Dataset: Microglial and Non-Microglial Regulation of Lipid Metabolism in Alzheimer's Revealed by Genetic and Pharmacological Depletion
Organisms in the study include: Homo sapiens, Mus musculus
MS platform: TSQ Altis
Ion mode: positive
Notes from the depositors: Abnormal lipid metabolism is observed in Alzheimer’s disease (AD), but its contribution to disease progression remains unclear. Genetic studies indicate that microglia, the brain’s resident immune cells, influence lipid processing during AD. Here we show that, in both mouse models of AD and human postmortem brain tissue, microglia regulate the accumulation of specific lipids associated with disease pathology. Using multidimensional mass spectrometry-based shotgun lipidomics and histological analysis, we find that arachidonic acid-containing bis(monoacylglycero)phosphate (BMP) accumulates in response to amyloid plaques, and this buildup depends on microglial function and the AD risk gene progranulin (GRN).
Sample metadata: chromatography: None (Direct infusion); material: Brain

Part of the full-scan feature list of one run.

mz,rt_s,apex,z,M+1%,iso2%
567.1,37,4.2e5,-,-,-
620.2,37,3.4e5,-,-,-
914.0,37,3.0e5,-,-,-
595.0,37,2.8e5,-,-,-
918.8,37,2.8e5,-,-,-
645.2,38,6.1e5,-,-,-
613.3,38,5.7e5,-,-,-
687.0,38,4.1e5,-,-,-
699.4,38,3.9e5,-,-,-
578.7,38,3.9e5,-,-,-
640.2,38,3.7e5,-,-,-
638.6,38,3.5e5,-,-,-
648.4,38,3.2e5,-,-,-
643.5,38,3.1e5,-,-,-
518.2,38,3.0e5,-,-,-
705.4,38,6.1e5,-,-,-
732.5,38,5.0e5,-,-,-
630.4,38,3.0e5,-,-,-
584.8,38,2.8e5,-,-,-
684.9,38,2.4e5,-,-,-
560.5,39,4.0e5,-,-,-
933.9,39,2.7e5,-,-,-
779.0,39,3.3e5,-,-,-
585.3,39,3.3e5,-,-,-
960.5,39,3.1e5,-,-,-
974.5,39,3.0e5,-,-,-
664.9,39,2.6e5,-,-,-
558.8,40,6.7e5,-,-,-
821.3,40,3.7e5,-,-,-
511.5,40,3.6e5,-,-,-
948.7,40,3.5e5,-,-,-
987.4,40,2.8e5,-,-,-
645.4,40,5.5e5,-,-,-
649.2,40,4.3e5,-,-,-
874.5,40,4.3e5,-,-,-
860.7,40,3.7e5,-,-,-
913.5,40,3.6e5,-,-,-
985.5,40,3.0e5,1,72,-
641.7,40,3.0e5,-,-,-
658.1,40,2.9e5,-,-,-
